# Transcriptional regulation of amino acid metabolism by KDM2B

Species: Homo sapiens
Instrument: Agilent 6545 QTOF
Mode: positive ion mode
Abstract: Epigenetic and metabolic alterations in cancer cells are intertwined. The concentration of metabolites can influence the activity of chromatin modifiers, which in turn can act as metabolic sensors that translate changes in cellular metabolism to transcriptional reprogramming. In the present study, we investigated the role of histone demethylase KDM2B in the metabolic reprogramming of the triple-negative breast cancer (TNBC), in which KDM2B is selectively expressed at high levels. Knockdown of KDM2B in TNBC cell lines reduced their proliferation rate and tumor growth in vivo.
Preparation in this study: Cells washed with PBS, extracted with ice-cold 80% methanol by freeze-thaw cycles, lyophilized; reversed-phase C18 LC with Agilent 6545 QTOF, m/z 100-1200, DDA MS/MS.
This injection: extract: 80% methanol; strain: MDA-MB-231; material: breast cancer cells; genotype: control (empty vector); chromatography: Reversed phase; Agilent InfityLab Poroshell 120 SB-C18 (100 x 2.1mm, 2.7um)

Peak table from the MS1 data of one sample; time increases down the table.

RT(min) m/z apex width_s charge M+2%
10.23 276.1796 3.8e5 18 1 -
10.24 325.1212 1.7e5 4 - -
10.24 314.1281 1.6e5 4 - -
10.26 374.2163 2.2e5 37 1 -
10.26 402.2477 2.1e5 30 - -
10.26 781.7500 1.7e5 4 3 -
10.26 180.1014 1.6e5 77 - -
10.27 229.1906 2.2e5 4 - -
10.27 153.1270 1.8e5 11 - -
10.30 340.2590 2.0e5 4 2 -
10.30 940.4337 1.8e5 5 3 -
10.32 143.1429 4.2e5 4 - -
10.32 129.1273 2.8e5 5 - -
10.32 450.1681 2.5e5 4 - -
10.32 161.1533 1.7e5 4 - -
10.32 206.2111 1.6e5 4 - -
10.33 126.1276 2.8e5 10 - -
10.33 632.1068 2.2e5 5 2 -
10.33 632.3581 2.0e5 5 2 -
10.34 334.1848 3.9e5 12 - -
10.34 214.1907 2.1e5 9 - -
10.34 200.1831 1.9e5 11 - -
10.35 362.2160 4.5e5 18 1 -
10.36 241.2032 7.0e5 5 2 -
10.40 335.0103 2.3e5 5 - -
10.41 213.1958 2.8e5 10 - -
10.42 392.2276 3.6e5 15 1 -
10.42 423.2743 2.7e5 5 2 -
10.42 203.1272 1.9e5 9 - -
10.42 189.1116 1.8e5 8 - -
10.43 783.4059 8.8e5 4 3 -
10.43 420.2589 3.2e5 11 1 -
10.45 456.1244 1.6e6 6 1 8
10.45 177.1480 4.1e5 6 - -
10.45 222.2058 2.1e5 6 - -
10.46 91.0564 2.8e5 10 - -
10.47 271.2374 1.8e5 6 - -
10.48 264.1433 2.8e5 6 - -
10.49 233.1643 1.6e5 4 - -
10.52 394.2060 2.8e5 5 1 -
10.53 712.0604 1.9e5 4 3 -
10.54 227.1749 3.4e5 4 - -
10.54 735.3635 2.8e5 4 3 -
10.54 153.1270 1.6e5 6 - -
10.56 528.1455 2.1e5 6 1 -
10.56 663.3647 1.9e5 5 3 -
10.58 203.1211 3.2e5 4 - -
10.58 217.1366 3.2e5 4 - -
10.58 274.2008 1.5e5 23 - -
10.59 330.2266 2.1e5 26 - -
10.59 334.2218 1.6e5 13 1 -
10.60 445.2868 2.1e5 5 2 -
10.61 448.2896 6.4e5 5 2 -
10.61 260.1848 3.3e5 7 1 -
10.62 131.0854 1.6e5 4 - -
10.65 139.0750 1.8e5 18 - -
10.66 304.2109 2.9e5 16 - -
10.67 242.1743 7.1e5 4 1 -
10.67 287.2321 5.1e5 4 - -
10.67 689.6018 4.0e5 4 - -
10.67 575.8100 2.0e5 4 2 -
10.68 689.3510 3.2e5 4 2 -
10.68 177.1483 2.5e5 6 - -
10.68 689.0997 2.3e5 5 1 -
10.68 918.4651 1.6e5 4 3 -
10.68 222.2059 1.6e5 5 - -
10.69 353.0472 1.6e5 6 1 -
10.71 290.1414 2.9e5 3 1 -
10.71 682.3304 1.8e5 6 2 -
10.72 494.2229 2.4e5 4 1 -
10.72 163.1326 1.9e5 52 - -
10.73 528.1456 3.5e5 5 1 -
10.73 191.1271 1.5e5 5 - -
10.75 230.1745 2.9e5 6 - -
10.75 153.1271 1.7e5 19 - -
10.77 261.2168 1.2e6 4 - -
10.77 198.1485 1.1e6 5 - -
10.77 183.1490 4.5e5 7 1 -
10.77 111.0806 1.7e5 80 - -
10.78 666.8803 5.7e5 4 2 -
10.78 467.3015 2.1e5 4 2 -
10.79 737.8794 4.9e5 5 2 -
10.79 277.1277 2.7e5 5 - -
10.79 294.1542 1.7e5 4 - -
10.80 322.1849 5.4e5 6 - -
10.80 160.0053 4.2e5 121 - -
10.80 334.1847 2.2e5 13 1 -
10.81 350.2170 4.8e5 6 1 -
10.81 396.8002 2.0e5 4 2 -
10.82 690.6331 3.9e5 4 2 -
10.82 920.5059 1.8e5 4 3 -
10.84 690.8834 5.2e5 4 2 -
10.84 255.1693 2.3e5 5 1 -
10.86 472.2315 5.5e5 4 2 -
10.86 480.7445 1.8e5 4 2 -
10.87 316.2113 2.1e5 51 - -
10.90 778.4439 1.8e5 4 2 -
10.91 819.4829 3.3e5 4 2 -
10.91 147.1376 2.7e5 63 - -
10.91 878.8351 2.2e5 6 - -
